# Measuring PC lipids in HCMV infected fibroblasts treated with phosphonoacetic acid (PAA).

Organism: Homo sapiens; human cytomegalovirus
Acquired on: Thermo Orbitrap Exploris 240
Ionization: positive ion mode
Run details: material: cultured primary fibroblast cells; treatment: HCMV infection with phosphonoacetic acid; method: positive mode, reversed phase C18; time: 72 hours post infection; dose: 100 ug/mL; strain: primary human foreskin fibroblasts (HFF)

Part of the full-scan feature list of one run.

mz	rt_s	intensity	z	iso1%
1350.205	743	1.8e5	1	87
977.836	743	1.6e5	-	-
760.585	743	1.6e5	-	-
698.681	743	1.5e5	-	-
948.749	743	1.2e5	-	-
312.326	743	1.1e5	-	-
968.863	744	7.9e5	1	83
800.727	744	4.1e5	-	-
1036.925	744	4.0e5	1	65
828.759	744	4.0e5	1	69
749.621	744	3.7e5	1	58
219.174	744	2.4e5	-	-
719.653	744	2.2e5	-	-
661.589	744	2.1e5	-	-
957.788	744	1.4e5	-	-
531.462	744	1.1e5	-	-
869.756	745	2.3e5	1	52
760.697	745	1.8e5	-	-
379.916	745	1.3e5	-	-
1338.204	745	8.7e4	-	-
994.879	746	3.2e5	1	59
1008.896	746	1.8e5	1	67
1373.272	746	1.7e5	-	-
677.623	746	1.5e5	-	-
352.898	746	1.5e5	-	-
715.579	747	4.0e5	1	61
721.660	747	3.5e5	-	-
1371.265	747	3.3e5	-	-
1089.882	747	3.0e5	1	81
419.316	747	8.6e4	-	-
882.791	748	1.6e5	-	-
685.436	748	9.2e4	-	-
940.832	749	2.3e5	1	69
383.367	749	1.9e5	-	-
512.415	749	1.1e5	-	-
592.457	749	9.0e4	-	-
300.072	749	6.3e4	-	-
262.152	749	6.3e4	-	-
975.913	750	3.9e5	1	39
895.773	750	2.2e5	1	66
